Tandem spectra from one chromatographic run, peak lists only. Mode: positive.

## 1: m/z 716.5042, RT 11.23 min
{"mass": [95.0874, 135.1208, 157.1267, 239.2448, 261.2276, 304.2740, 309.2864, 310.2903, 335.2673, 573.5015, 574.5059, 575.5072, 597.5020, 598.5026, 619.4825, 620.4846, 714.5073, 716.5038],
 "ab": [107, 98, 152, 130, 111, 185, 839, 196, 130, 2839, 1233, 229, 175, 102, 271, 126, 155, 10000]}

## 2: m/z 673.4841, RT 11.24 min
{"mass": [117.0943, 157.1053, 157.1260, 175.1369, 233.1813, 255.1650, 283.2702, 309.2843, 310.2913, 313.2022, 371.2509, 389.2593, 429.2955, 487.3358, 656.4558, 671.1956, 671.4542, 671.7917, 671.9824, 673.4832],
 "ab": [285, 90, 93, 237, 134, 73, 113, 435, 133, 100, 89, 82, 81, 92, 82, 79, 212, 138, 132, 10000]}

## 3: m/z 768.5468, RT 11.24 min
{"mass": [115.0790, 117.0933, 157.1262, 164.0125, 175.1376, 184.0782, 186.1291, 233.1799, 309.2850, 310.2867, 323.3045, 371.2487, 389.2607, 447.3013, 597.5018, 598.5012, 600.5191, 764.8475, 765.1874, 765.5280, 765.8555, 766.0604, 766.5458, 766.7590, 766.8467, 767.0411, 768.5458],
 "ab": [100, 398, 90, 125, 260, 1375, 163, 237, 485, 126, 233, 84, 85, 86, 118, 144, 86, 169, 227, 462, 238, 108, 452, 178, 80, 287, 10000]}

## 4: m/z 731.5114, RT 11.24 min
{"mass": [101.0643, 115.0794, 117.0942, 157.1251, 164.0124, 175.1384, 184.0782, 227.2085, 233.1836, 291.2231, 309.2867, 310.2891, 323.3047, 325.2798, 371.2534, 573.5038, 595.4758, 693.4606, 728.0149, 728.1827, 728.5222, 728.8337, 729.0221, 729.4396, 729.5137, 729.8323, 731.5170],
 "ab": [432, 605, 739, 656, 520, 419, 323, 355, 244, 191, 1099, 323, 652, 195, 284, 410, 527, 310, 339, 221, 565, 383, 710, 212, 1738, 210, 10000]}

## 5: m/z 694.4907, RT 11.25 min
{"mass": [101.0637, 135.1168, 157.1279, 175.1379, 261.2296, 309.2866, 310.2893, 337.2803, 597.5004, 598.5060, 599.5058, 673.4658, 691.4781, 692.1469, 692.4893, 692.8184, 692.9869, 694.4904],
 "ab": [70, 62, 164, 71, 70, 950, 259, 103, 527, 168, 62, 67, 106, 353, 578, 283, 72, 10000]}

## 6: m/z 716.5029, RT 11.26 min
{"mass": [121.1049, 157.1261, 239.2420, 261.2263, 304.2724, 309.2869, 335.2645, 573.5016, 574.5051, 575.5074, 597.5015, 598.5092, 619.4839, 620.4905, 716.5029],
 "ab": [199, 273, 280, 215, 227, 809, 220, 5889, 2546, 432, 684, 272, 941, 360, 10000]}

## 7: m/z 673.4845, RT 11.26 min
{"mass": [117.0944, 157.1084, 175.1389, 309.2874, 310.2888, 351.2338, 389.2635, 429.2942, 573.5090, 670.7903, 670.9316, 671.1282, 671.4693, 671.7919, 671.9838, 673.4832],
 "ab": [322, 113, 253, 666, 126, 88, 198, 90, 105, 108, 144, 90, 349, 267, 155, 10000]}

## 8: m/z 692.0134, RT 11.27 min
{"mass": [101.0625, 109.1027, 115.0782, 117.0943, 157.1256, 261.2281, 309.2858, 310.2913, 597.5035, 598.5002, 673.4693, 673.9655, 688.4887, 688.9896, 689.4933, 690.0018, 690.1330, 690.4853],
 "ab": [609, 583, 662, 1012, 783, 976, 10000, 1775, 3320, 986, 825, 773, 3232, 2515, 2263, 1160, 714, 1133]}

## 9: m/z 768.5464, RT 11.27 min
{"mass": [117.0942, 135.1217, 157.1269, 175.1370, 184.0781, 186.1274, 233.1801, 309.2867, 323.3022, 389.2618, 597.5029, 598.5071, 599.5158, 600.5126, 764.8522, 765.1901, 765.5344, 766.0506, 766.1893, 766.5446, 766.7602, 766.8698, 767.0408, 768.5469],
 "ab": [311, 113, 155, 261, 1428, 152, 133, 441, 118, 113, 311, 118, 156, 111, 143, 295, 396, 107, 120, 479, 182, 147, 433, 10000]}

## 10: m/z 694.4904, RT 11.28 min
{"mass": [95.0894, 99.0834, 101.0627, 117.0953, 135.1191, 149.1332, 157.1264, 261.2261, 309.2858, 310.2893, 335.2652, 337.2842, 597.5039, 598.5040, 599.5138, 691.4813, 691.8078, 692.1489, 692.4838, 692.8185, 694.4901],
 "ab": [52, 64, 63, 90, 87, 64, 130, 66, 739, 195, 68, 81, 468, 186, 96, 143, 68, 195, 226, 97, 10000]}

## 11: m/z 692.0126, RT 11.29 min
{"mass": [99.0831, 115.0762, 117.0917, 121.1039, 157.1273, 261.2279, 263.2428, 309.2871, 310.2881, 311.2903, 591.5148, 597.5043, 598.5045, 673.4685, 688.4848, 688.9893, 689.4964, 689.7186, 689.9973, 690.4966],
 "ab": [684, 986, 1075, 782, 1266, 1007, 927, 10000, 2617, 684, 671, 3872, 1492, 659, 6509, 6035, 4670, 701, 2083, 1254]}

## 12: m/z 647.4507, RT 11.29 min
{"mass": [115.0781, 117.0948, 175.1357, 185.1197, 186.1283, 233.1765, 309.2844, 371.2494, 387.2419, 389.2614, 445.2922, 487.3375, 505.3517, 554.3731, 561.3805, 621.4352, 645.5188, 647.4489],
 "ab": [476, 454, 364, 272, 315, 249, 364, 235, 232, 326, 216, 201, 172, 169, 169, 165, 165, 10000]}

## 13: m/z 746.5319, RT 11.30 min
{"mass": [117.0934, 157.1071, 157.1252, 175.1376, 186.1282, 233.1838, 264.2479, 283.2729, 309.2864, 310.2867, 371.2532, 465.3793, 600.5227, 601.5230, 602.5315, 603.5295, 742.8517, 743.5366, 744.0402, 744.5186, 744.7495, 745.0276, 746.5335],
 "ab": [236, 135, 122, 290, 161, 90, 78, 125, 428, 214, 81, 96, 283, 420, 649, 136, 100, 134, 86, 305, 226, 315, 10000]}

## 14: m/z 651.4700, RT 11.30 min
{"mass": [117.0941, 309.2866, 647.4474, 647.7859, 648.1201, 648.4550, 648.7914, 649.1234, 649.4611, 651.4707],
 "ab": [247, 600, 250, 1886, 7285, 7676, 3057, 1602, 772, 10000]}

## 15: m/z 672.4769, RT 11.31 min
{"mass": [99.0836, 101.0622, 115.0792, 117.0936, 157.1283, 309.2867, 310.2901, 311.2961, 323.3122, 651.4524, 651.9550, 670.7914, 672.4764],
 "ab": [68, 78, 95, 58, 73, 662, 199, 62, 68, 55, 75, 56, 10000]}

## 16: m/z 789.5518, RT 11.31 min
{"mass": [99.0828, 101.0625, 115.0800, 117.0935, 157.1256, 184.0785, 195.0076, 309.2872, 310.2913, 597.5005, 785.5170, 786.5190, 786.8748, 787.0711, 787.5668, 789.5531],
 "ab": [63, 165, 64, 77, 303, 114, 265, 848, 221, 87, 98, 143, 95, 176, 353, 10000]}

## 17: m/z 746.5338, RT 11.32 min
{"mass": [81.0724, 99.0841, 101.0615, 117.0919, 157.1082, 175.1374, 186.1288, 233.1817, 309.2888, 310.2839, 465.3837, 573.5079, 599.5170, 600.5194, 601.5231, 602.4862, 602.5303, 603.5313, 743.5303, 744.0244, 744.5201, 744.7540, 744.8386, 745.0136, 746.5335],
 "ab": [74, 97, 91, 172, 117, 176, 86, 102, 509, 79, 74, 98, 86, 178, 337, 142, 571, 114, 135, 125, 437, 185, 113, 266, 10000]}

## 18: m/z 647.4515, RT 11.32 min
{"mass": [115.0794, 117.0930, 175.1365, 186.1291, 233.1820, 309.2837, 371.2487, 387.2440, 389.2581, 445.2886, 447.2975, 466.3154, 496.3452, 503.3333, 505.3435, 525.3664, 583.4091, 621.4322, 644.4579, 647.4509],
 "ab": [472, 352, 356, 196, 167, 323, 149, 273, 197, 165, 198, 181, 162, 196, 220, 157, 148, 160, 267, 10000]}

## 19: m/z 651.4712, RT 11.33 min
{"mass": [309.2839, 647.7852, 648.1215, 648.4566, 648.7910, 649.1262, 649.4609, 651.4703],
 "ab": [303, 1727, 8633, 10000, 4500, 2036, 650, 5464]}

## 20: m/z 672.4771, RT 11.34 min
{"mass": [99.0841, 117.0938, 309.2871, 310.2900, 648.1238, 670.7991, 672.4774],
 "ab": [65, 53, 719, 150, 51, 85, 10000]}

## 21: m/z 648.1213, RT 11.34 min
{"mass": [81.0329, 115.0785, 117.0935, 175.1380, 186.1297, 233.1811, 309.2875, 387.2445, 389.2636, 429.2939, 438.3007, 445.2898, 447.3053, 467.3199, 525.3668, 621.4366, 644.9648, 645.4668, 648.1221],
 "ab": [96, 222, 231, 219, 152, 148, 305, 125, 190, 97, 107, 133, 165, 133, 99, 108, 221, 132, 10000]}

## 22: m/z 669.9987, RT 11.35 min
{"mass": [99.0839, 101.0617, 115.0784, 117.0963, 157.1277, 175.1349, 309.2877, 310.2932, 648.1292, 648.4581, 665.9762, 666.4759, 666.7975, 666.9793, 667.1251, 667.4741, 667.7795, 667.9842, 668.1306, 668.4602],
 "ab": [515, 421, 532, 453, 975, 674, 5303, 1071, 497, 750, 657, 8916, 695, 10000, 1175, 5220, 432, 2184, 463, 1030]}

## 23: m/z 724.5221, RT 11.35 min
{"mass": [115.0791, 117.0927, 175.1374, 186.1288, 233.1821, 283.2691, 309.2852, 310.2899, 371.2426, 389.2579, 465.3856, 720.8336, 721.1649, 721.5043, 721.6288, 721.8426, 722.2375, 722.4904, 722.7371, 722.9946, 724.5203],
 "ab": [76, 218, 187, 172, 130, 112, 378, 117, 79, 75, 99, 163, 298, 407, 108, 210, 117, 448, 483, 415, 10000]}

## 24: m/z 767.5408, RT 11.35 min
{"mass": [99.0831, 101.0623, 115.0785, 120.9685, 157.1258, 164.0132, 309.2880, 310.2900, 597.5035, 600.5217, 622.5078, 623.5124, 721.4898, 763.5371, 764.0468, 764.5310, 764.8575, 765.0656, 765.1942, 765.5374, 765.8622, 767.5399],
 "ab": [88, 67, 73, 55, 159, 137, 805, 171, 85, 76, 82, 108, 111, 96, 93, 179, 179, 120, 172, 334, 90, 10000]}

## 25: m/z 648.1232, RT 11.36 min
{"mass": [115.0786, 117.0933, 157.1087, 175.1367, 186.1270, 233.1820, 309.2877, 331.2184, 371.2479, 389.2619, 438.2965, 447.3012, 505.3477, 563.3870, 583.4085, 621.4373, 644.4620, 644.9659, 645.4677, 648.1221],
 "ab": [146, 266, 108, 155, 107, 166, 445, 105, 109, 158, 134, 163, 98, 150, 103, 108, 174, 440, 249, 10000]}

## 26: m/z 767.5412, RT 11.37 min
{"mass": [99.0834, 115.0789, 117.0930, 157.1266, 164.0125, 309.2869, 310.2887, 597.5009, 600.5128, 601.5273, 622.5031, 623.5064, 721.4962, 763.5423, 764.0510, 764.5334, 764.8558, 765.0614, 765.1927, 765.5377, 765.8638, 767.5406],
 "ab": [64, 96, 61, 221, 147, 903, 178, 66, 64, 122, 76, 151, 110, 73, 67, 217, 142, 125, 249, 395, 106, 10000]}

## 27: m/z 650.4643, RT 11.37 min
{"mass": [309.2876, 647.4513, 647.7857, 648.1218, 648.4575, 648.7930, 650.4638],
 "ab": [303, 4092, 4099, 9868, 10000, 5161, 6030]}

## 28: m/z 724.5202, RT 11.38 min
{"mass": [117.0948, 157.1071, 157.1269, 175.1381, 186.1294, 233.1822, 309.2885, 310.2957, 313.2073, 389.2626, 429.2912, 447.3050, 487.3366, 720.8290, 721.1652, 721.5060, 722.0103, 722.1671, 722.4866, 722.7363, 722.8347, 722.9924, 724.5209],
 "ab": [322, 73, 68, 140, 125, 103, 479, 89, 69, 103, 80, 77, 85, 88, 228, 259, 91, 67, 447, 602, 74, 597, 10000]}

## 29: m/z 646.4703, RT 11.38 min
{"mass": [115.0788, 117.0953, 175.1363, 186.1292, 309.2866, 313.2088, 331.2181, 380.2534, 389.2612, 438.2965, 447.3045, 496.3404, 505.3430, 525.3636, 643.4581, 643.9604, 644.4634, 644.9658],
 "ab": [1459, 2135, 1676, 1758, 3669, 1058, 1110, 1353, 2396, 1046, 1906, 1484, 1012, 1304, 1896, 1123, 10000, 6982]}

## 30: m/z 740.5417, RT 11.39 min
{"mass": [263.2429, 306.2872, 309.2866, 337.2827, 599.5195, 600.5232, 601.5262, 738.5204, 739.0200],
 "ab": [709, 529, 744, 481, 10000, 4578, 778, 1118, 1078]}

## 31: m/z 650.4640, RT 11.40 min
{"mass": [647.4509, 647.7858, 648.1227, 648.4579, 648.7925, 650.4642],
 "ab": [2443, 2458, 10000, 9429, 5391, 3889]}

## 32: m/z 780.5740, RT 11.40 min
{"mass": [184.0782, 185.0818, 780.5717],
 "ab": [10000, 588, 1155]}

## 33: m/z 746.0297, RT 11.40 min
{"mass": [99.0826, 157.1252, 309.2872, 310.2908, 600.5235, 601.5255, 602.5286, 742.8549, 743.5323, 744.0366, 744.1866, 744.5295, 746.0289],
 "ab": [70, 197, 865, 157, 97, 521, 127, 72, 238, 150, 71, 221, 10000]}

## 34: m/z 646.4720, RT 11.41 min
{"mass": [115.0779, 117.0940, 157.1089, 175.1391, 186.1294, 233.1802, 309.2863, 313.2040, 331.2163, 371.2508, 380.2588, 389.2610, 409.2816, 438.2977, 447.3076, 467.3220, 496.3407, 505.3494, 554.8879, 563.3890, 583.4062, 621.4363, 641.4494, 643.4539, 643.9569, 644.4631, 644.9660],
 "ab": [1227, 3164, 1140, 2932, 1559, 1298, 2303, 1609, 1425, 1411, 1451, 2939, 1619, 1680, 2246, 1354, 1224, 1643, 1401, 1586, 1304, 1207, 1425, 7305, 4333, 10000, 5801]}

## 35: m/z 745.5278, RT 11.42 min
{"mass": [99.0833, 101.0635, 115.0780, 157.1271, 283.2750, 309.2871, 310.2904, 599.5189, 600.5234, 601.5267, 602.5267, 724.4983, 741.8573, 742.5229, 743.5296, 743.8514, 745.5273],
 "ab": [64, 62, 62, 125, 87, 743, 183, 127, 338, 629, 112, 55, 62, 78, 235, 52, 10000]}

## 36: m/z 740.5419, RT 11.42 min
{"mass": [123.1203, 263.2435, 306.2874, 309.2875, 337.2823, 599.5203, 600.5225, 601.5265, 737.5219, 738.5204, 739.0226, 740.5314],
 "ab": [330, 651, 567, 763, 446, 10000, 4680, 882, 420, 3792, 3503, 866]}

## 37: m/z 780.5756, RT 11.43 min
{"mass": [184.0783, 185.0815, 780.5739],
 "ab": [10000, 573, 1201]}

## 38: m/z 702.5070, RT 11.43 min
{"mass": [117.0947, 175.1359, 186.1284, 233.1795, 273.1892, 309.2863, 310.2858, 313.2053, 371.2540, 389.2567, 648.1196, 648.7952, 699.4961, 700.0046, 700.1368, 700.2238, 700.4795, 700.7300, 700.8098, 700.9780, 702.5077],
 "ab": [343, 176, 103, 70, 74, 463, 85, 104, 106, 68, 147, 94, 131, 120, 83, 91, 606, 721, 133, 833, 10000]}

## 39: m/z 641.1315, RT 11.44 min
{"mass": [115.0787, 117.0946, 175.1371, 186.1278, 233.1803, 309.2879, 313.2074, 331.2164, 351.2365, 371.2501, 380.2583, 389.2608, 409.2764, 438.3001, 447.3054, 467.3214, 467.8209, 496.3457, 503.3327, 505.3533, 525.3644, 554.3829, 563.3888, 583.4054, 583.9103, 612.4240, 638.1034, 638.4481],
 "ab": [3267, 8892, 4836, 5210, 3594, 3909, 5176, 3435, 3389, 5591, 4622, 10000, 5864, 7344, 7256, 5742, 4023, 6646, 3594, 5049, 7686, 5977, 3447, 6304, 3503, 3989, 4419, 5005]}

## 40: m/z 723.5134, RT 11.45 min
{"mass": [99.0835, 101.0616, 117.0936, 157.1265, 309.2872, 310.2907, 702.4869, 702.9998, 720.1565, 720.5032, 720.8307, 721.1675, 721.5046, 721.8331, 723.5129],
 "ab": [63, 53, 58, 123, 824, 154, 56, 53, 67, 151, 119, 127, 207, 70, 10000]}

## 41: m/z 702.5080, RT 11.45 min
{"mass": [101.0632, 115.0808, 117.0950, 157.1079, 157.1266, 175.1384, 186.1296, 233.1802, 309.2871, 310.2890, 313.2064, 429.2991, 447.3008, 648.1178, 648.4507, 699.4935, 699.9951, 700.1470, 700.4795, 700.7274, 700.8244, 700.9793, 702.5074],
 "ab": [87, 135, 269, 85, 83, 140, 103, 115, 604, 140, 73, 74, 83, 110, 139, 225, 187, 76, 751, 847, 122, 718, 10000]}

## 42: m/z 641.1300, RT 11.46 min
{"mass": [117.0945, 157.1075, 157.1252, 175.1376, 186.1292, 313.2073, 331.2216, 351.2346, 371.2496, 380.2549, 380.7570, 389.2612, 409.2770, 409.7790, 438.3026, 447.3044, 467.3202, 467.8174, 496.3436, 505.3480, 525.3677, 554.3889, 554.8848, 583.4008, 583.9094, 612.4315, 621.4323, 638.4429],
 "ab": [10000, 3960, 2693, 5415, 3728, 3970, 3064, 2644, 4009, 4956, 2253, 9180, 3640, 2664, 5396, 6714, 5249, 2332, 4575, 5337, 5415, 5483, 3093, 2917, 2498, 3562, 2283, 3630]}

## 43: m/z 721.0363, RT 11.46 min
{"mass": [115.0805, 117.0933, 120.9696, 157.1259, 175.1382, 309.2864, 310.2896, 597.5043, 598.5116, 599.5135, 619.4859, 620.4861, 717.0112, 717.5084, 717.8283, 718.0132, 718.1632, 718.5131, 719.0192, 719.4926],
 "ab": [709, 1418, 787, 1873, 1035, 10000, 2096, 2277, 2881, 719, 2576, 2603, 1167, 7959, 991, 5146, 732, 3320, 1221, 1954]}

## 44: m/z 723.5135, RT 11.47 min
{"mass": [99.0832, 115.0796, 157.1268, 283.2704, 309.2867, 310.2910, 702.5001, 720.5059, 720.8268, 721.1602, 721.5089, 721.8337, 721.9999, 723.5136],
 "ab": [77, 56, 93, 100, 642, 172, 65, 51, 254, 213, 277, 76, 53, 10000]}

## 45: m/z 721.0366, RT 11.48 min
{"mass": [99.0851, 117.0946, 120.9692, 157.1264, 175.1376, 283.2706, 309.2860, 310.2914, 597.5048, 598.5054, 619.4865, 620.4899, 717.0123, 717.5089, 717.8210, 718.0135, 718.5107, 719.0203, 719.5031],
 "ab": [760, 648, 571, 1385, 551, 716, 6470, 1752, 2661, 1787, 3127, 2820, 1317, 10000, 793, 6587, 3733, 1569, 1936]}

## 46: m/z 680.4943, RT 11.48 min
{"mass": [99.0821, 117.0939, 175.1365, 233.1820, 283.2751, 309.2864, 310.2898, 313.2054, 371.2510, 389.2651, 429.2974, 487.3455, 677.1334, 677.4741, 677.8104, 678.1990, 678.4652, 678.7141, 678.9621, 680.4939],
 "ab": [92, 222, 206, 174, 81, 291, 104, 106, 92, 170, 117, 103, 264, 256, 138, 131, 1051, 1349, 906, 10000]}

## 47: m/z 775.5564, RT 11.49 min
{"mass": [184.0783, 283.2718, 309.2890, 773.5569, 775.5544],
 "ab": [9165, 320, 348, 333, 10000]}

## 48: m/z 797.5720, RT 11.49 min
{"mass": [86.0997, 117.0940, 146.9844, 157.1268, 175.1376, 184.0783, 186.1289, 283.2729, 309.2871, 310.2918, 597.5037, 613.4963, 614.4987, 619.4848, 620.4913, 737.4906, 743.4819, 744.4831, 774.8708, 794.5618, 794.8752, 795.0674, 795.2095, 795.5751, 795.7809, 795.8804, 796.0668, 797.5687],
 "ab": [164, 296, 863, 207, 312, 2942, 230, 294, 584, 234, 430, 444, 221, 1261, 233, 323, 1072, 201, 174, 277, 256, 343, 157, 931, 159, 250, 440, 10000]}

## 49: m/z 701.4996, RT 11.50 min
{"mass": [117.0951, 157.1268, 283.2718, 284.2738, 309.2882, 310.2912, 697.8221, 698.1627, 699.4930, 701.4999],
 "ab": [90, 104, 366, 118, 708, 151, 112, 87, 101, 10000]}

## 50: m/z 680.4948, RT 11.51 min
{"mass": [99.0856, 101.0631, 117.0944, 175.1388, 233.1814, 283.2715, 309.2867, 310.2937, 331.2175, 371.2490, 677.1392, 677.4701, 678.0015, 678.2158, 678.4650, 678.5806, 678.7120, 678.7895, 678.9642, 680.4944],
 "ab": [76, 74, 226, 124, 112, 138, 280, 83, 127, 141, 204, 132, 74, 151, 936, 94, 1118, 84, 1105, 10000]}

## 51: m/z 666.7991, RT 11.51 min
{"mass": [115.0780, 117.0943, 175.1377, 309.2850, 387.2459, 389.2654, 437.2959, 438.2987, 445.2885, 447.3002, 503.3363, 563.3935, 611.4172, 648.4592, 663.4642, 663.6996, 663.9353, 664.4789, 664.9833, 666.7997],
 "ab": [446, 128, 222, 152, 190, 159, 142, 120, 166, 138, 188, 137, 114, 131, 277, 112, 132, 938, 679, 10000]}

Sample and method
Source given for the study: food metagenome
Instrument: maXis
Method: dilution 1x
Material: soylent
Project: GFOP - subsets - Qemistree
Repository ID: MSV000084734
